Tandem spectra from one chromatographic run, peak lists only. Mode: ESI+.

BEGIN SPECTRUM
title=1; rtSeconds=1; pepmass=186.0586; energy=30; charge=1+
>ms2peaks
[93.0577, 12]; [106.0655, 63]; [168.0482, 21];
[186.0588, 1000]
END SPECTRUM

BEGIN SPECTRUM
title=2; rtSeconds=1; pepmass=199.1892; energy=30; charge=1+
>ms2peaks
[74.0967, 12]; [83.0857, 8]; [199.1895, 1000]
END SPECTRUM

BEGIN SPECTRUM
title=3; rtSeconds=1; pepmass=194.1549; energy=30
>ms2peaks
[98.0603, 13]; [135.0446, 64]; [194.1547, 1000]
END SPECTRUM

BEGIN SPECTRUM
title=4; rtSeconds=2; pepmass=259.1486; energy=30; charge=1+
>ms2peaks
[121.6978, 680]; [132.9882, 710]; [201.5125, 1000]
END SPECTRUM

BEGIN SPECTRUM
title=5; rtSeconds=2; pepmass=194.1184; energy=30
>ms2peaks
[98.0604, 61]; [135.0447, 323]; [194.1201, 1000]
END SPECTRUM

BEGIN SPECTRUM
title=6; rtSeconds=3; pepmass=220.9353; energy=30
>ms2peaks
[90.9770, 1000]; [100.2080, 22]; [123.1447, 21];
[201.2607, 32]
END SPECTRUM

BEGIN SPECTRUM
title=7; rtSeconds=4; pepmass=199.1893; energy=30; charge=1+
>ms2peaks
[74.0966, 12]; [199.1895, 1000]
END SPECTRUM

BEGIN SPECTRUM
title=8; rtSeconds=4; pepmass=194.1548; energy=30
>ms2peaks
[98.0603, 10]; [135.0445, 61]; [194.1546, 1000]
END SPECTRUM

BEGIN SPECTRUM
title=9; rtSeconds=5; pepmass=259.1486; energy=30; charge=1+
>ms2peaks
[78.0652, 961]; [140.4155, 959]; [201.7887, 1000]
END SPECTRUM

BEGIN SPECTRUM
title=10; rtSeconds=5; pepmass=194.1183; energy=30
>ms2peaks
[98.0602, 66]; [135.0445, 375]; [194.1206, 1000]
END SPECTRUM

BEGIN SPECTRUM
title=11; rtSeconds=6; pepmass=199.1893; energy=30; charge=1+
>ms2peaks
[74.0969, 12]; [199.1895, 1000]
END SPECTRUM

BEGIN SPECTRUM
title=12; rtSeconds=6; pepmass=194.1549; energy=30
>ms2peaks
[98.0603, 10]; [135.0445, 66]; [194.1547, 1000]
END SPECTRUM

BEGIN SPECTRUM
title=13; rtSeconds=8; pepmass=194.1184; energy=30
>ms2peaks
[98.0603, 74]; [135.0448, 379]; [194.1205, 1000]
END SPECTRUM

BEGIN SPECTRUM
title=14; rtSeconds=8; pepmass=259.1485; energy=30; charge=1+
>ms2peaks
[74.0414, 625]; [80.9991, 541]; [131.8280, 759];
[201.0393, 1000]
END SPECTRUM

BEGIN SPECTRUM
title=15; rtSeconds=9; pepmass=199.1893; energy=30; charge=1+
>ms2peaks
[74.0966, 9]; [100.0759, 7]; [199.1894, 1000]
END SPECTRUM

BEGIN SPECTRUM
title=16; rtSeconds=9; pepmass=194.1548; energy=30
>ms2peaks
[98.0601, 11]; [135.0445, 67]; [194.1547, 1000]
END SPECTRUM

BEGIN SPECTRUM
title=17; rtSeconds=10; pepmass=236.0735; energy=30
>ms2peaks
[104.0711, 404]; [141.0007, 226]; [171.1209, 48];
[219.0482, 1000]; [236.0727, 104]
END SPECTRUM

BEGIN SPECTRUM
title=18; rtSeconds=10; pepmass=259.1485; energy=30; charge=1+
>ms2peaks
[80.6428, 829]; [113.4714, 739]; [167.8301, 810];
[201.7770, 1000]
END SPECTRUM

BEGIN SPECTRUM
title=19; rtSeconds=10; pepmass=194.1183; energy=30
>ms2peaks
[98.0602, 56]; [135.0446, 344]; [194.1196, 1000]
END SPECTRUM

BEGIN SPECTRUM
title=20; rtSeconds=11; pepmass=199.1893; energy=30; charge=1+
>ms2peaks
[74.0967, 11]; [199.1894, 1000]
END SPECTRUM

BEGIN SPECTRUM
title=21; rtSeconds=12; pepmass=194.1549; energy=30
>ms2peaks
[98.0606, 11]; [135.0445, 64]; [194.1546, 1000]
END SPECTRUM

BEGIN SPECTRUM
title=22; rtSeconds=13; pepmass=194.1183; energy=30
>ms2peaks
[98.0603, 59]; [135.0444, 380]; [194.1204, 1000]
END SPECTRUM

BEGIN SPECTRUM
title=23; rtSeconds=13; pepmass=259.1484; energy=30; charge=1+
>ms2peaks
[137.3822, 930]; [206.5692, 1000]; [215.5722, 856]
END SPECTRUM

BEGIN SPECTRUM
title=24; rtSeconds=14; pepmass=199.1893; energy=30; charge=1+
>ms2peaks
[74.0966, 12]; [199.1893, 1000]
END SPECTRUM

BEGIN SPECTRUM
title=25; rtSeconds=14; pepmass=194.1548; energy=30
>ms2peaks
[98.0603, 11]; [135.0445, 67]; [194.1546, 1000]
END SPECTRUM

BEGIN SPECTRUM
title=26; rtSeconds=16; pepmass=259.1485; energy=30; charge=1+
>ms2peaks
[86.9376, 743]; [201.7723, 1000]; [235.4415, 952]
END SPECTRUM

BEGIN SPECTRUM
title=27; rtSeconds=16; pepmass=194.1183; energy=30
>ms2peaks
[135.0446, 384]; [194.1203, 1000]
END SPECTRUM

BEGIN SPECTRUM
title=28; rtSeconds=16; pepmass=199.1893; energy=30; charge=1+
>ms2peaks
[74.0965, 11]; [100.0761, 7]; [199.1894, 1000]
END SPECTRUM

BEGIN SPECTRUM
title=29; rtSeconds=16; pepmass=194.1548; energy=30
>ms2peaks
[98.0603, 7]; [135.0446, 66]; [194.1546, 1000]
END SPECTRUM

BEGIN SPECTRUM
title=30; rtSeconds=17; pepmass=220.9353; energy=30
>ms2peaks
[90.9770, 1000]; [95.0500, 34]
END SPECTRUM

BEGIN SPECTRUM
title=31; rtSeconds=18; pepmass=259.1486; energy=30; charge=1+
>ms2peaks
[201.7798, 1000]; [204.1913, 678]; [216.9416, 736]
END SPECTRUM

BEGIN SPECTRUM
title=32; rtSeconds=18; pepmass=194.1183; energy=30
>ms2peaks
[135.0445, 348]; [194.1202, 1000]
END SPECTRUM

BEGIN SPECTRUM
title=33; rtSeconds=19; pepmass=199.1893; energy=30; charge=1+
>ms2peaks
[74.0966, 10]; [199.1895, 1000]
END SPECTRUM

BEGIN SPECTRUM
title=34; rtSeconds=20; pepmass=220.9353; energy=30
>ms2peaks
[90.9770, 1000]
END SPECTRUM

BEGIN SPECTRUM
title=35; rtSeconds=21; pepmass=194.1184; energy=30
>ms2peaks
[135.0446, 411]; [194.1202, 1000]
END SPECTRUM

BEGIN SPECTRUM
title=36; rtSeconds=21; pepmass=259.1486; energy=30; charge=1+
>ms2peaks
[86.0462, 397]; [86.5766, 484]; [90.1970, 525];
[100.8824, 458]; [199.4656, 1000]; [221.6906, 428]
END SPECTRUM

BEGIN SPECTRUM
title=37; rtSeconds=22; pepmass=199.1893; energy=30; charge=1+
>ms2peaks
[74.0965, 8]; [199.1895, 1000]
END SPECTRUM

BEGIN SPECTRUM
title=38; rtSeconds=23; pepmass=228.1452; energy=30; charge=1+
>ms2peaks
[73.0366, 371]; [95.0857, 737]; [99.9461, 382];
[112.0515, 438]; [137.1828, 403]; [141.0014, 1000];
[172.0432, 618]; [175.1496, 869]; [186.0590, 905]
END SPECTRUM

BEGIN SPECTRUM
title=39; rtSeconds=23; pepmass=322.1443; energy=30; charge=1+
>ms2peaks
[73.8846, 830]; [137.1165, 809]; [172.0403, 1000];
[199.1550, 763]; [216.0657, 998]; [259.0807, 834]
END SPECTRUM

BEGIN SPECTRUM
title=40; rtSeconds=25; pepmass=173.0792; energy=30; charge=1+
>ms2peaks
[173.0442, 7]; [173.0791, 1000]; [173.1151, 8]
END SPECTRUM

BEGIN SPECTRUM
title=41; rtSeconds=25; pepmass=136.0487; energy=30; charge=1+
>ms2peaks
[91.0545, 119]; [136.0486, 1000]
END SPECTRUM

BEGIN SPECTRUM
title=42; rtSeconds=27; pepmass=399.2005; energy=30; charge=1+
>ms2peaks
[215.1398, 5]; [237.1461, 6]; [304.1832, 6];
[399.2005, 1000]
END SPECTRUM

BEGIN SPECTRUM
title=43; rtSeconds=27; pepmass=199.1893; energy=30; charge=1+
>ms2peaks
[74.0966, 9]; [83.0857, 7]; [97.0652, 8];
[100.0763, 6]; [136.1211, 7]; [196.8901, 11];
[199.1894, 1000]
END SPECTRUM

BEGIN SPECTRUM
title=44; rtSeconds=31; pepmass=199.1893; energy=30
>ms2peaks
[74.0967, 12]; [199.1895, 1000]
END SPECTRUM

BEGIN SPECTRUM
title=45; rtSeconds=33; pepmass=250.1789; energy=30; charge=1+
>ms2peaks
[196.6751, 45]; [250.1788, 1000]
END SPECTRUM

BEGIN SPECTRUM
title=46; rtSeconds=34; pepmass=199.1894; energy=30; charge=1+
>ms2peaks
[74.0966, 11]; [197.1080, 8]; [199.1895, 1000]
END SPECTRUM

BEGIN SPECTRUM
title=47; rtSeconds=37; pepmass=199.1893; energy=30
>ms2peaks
[74.0968, 14]; [199.1895, 1000]
END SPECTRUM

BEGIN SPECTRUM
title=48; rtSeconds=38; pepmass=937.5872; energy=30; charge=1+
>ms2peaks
[488.2718, 1000]; [506.2801, 218]; [712.9323, 34];
[937.5855, 305]
END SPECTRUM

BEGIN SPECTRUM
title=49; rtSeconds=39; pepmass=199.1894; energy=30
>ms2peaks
[74.0967, 12]; [199.1895, 1000]
END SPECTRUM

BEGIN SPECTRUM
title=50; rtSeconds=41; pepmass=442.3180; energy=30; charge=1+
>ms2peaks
[89.8846, 810]; [159.7961, 786]; [164.6214, 866];
[314.6826, 1000]
END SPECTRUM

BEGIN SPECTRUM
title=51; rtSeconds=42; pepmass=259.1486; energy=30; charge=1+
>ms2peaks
[73.5968, 557]; [134.4937, 611]; [140.0975, 526];
[199.4604, 1000]; [199.4774, 798]; [235.6075, 640]
END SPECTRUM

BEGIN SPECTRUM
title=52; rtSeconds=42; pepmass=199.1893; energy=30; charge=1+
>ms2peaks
[74.0965, 11]; [100.0757, 7]; [199.1894, 1000]
END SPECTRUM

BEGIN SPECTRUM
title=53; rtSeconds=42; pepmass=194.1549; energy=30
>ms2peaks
[98.0601, 11]; [135.0444, 66]; [194.1546, 1000]
END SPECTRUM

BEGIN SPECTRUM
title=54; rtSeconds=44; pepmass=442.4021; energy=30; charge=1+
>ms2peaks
[102.1281, 1000]; [341.2823, 23]
END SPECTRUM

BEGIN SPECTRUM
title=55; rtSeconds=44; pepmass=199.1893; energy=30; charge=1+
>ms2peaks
[74.0966, 11]; [199.1895, 1000]
END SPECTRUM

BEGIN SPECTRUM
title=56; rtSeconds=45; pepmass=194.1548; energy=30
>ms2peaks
[135.0445, 60]; [194.1547, 1000]
END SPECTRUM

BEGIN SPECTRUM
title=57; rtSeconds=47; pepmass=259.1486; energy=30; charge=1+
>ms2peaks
[100.9740, 895]; [111.8741, 1000]; [112.0253, 850]
END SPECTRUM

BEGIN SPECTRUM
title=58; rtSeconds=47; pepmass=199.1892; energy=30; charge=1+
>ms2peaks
[74.0966, 11]; [100.0756, 9]; [199.1894, 1000]
END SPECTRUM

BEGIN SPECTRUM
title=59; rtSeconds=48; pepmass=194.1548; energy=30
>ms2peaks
[98.0603, 11]; [135.0445, 65]; [194.1546, 1000]
END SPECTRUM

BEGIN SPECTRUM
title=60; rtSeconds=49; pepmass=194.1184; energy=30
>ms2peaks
[135.0446, 410]; [194.1204, 1000]
END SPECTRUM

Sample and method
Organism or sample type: Homo sapiens
Mass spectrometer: Thermo Q Exactive Plus Orbitrap
Run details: time: time point 7; material: jejunum lumen supernatant; method: CSH, positive mode; factor: Time point 7
Project: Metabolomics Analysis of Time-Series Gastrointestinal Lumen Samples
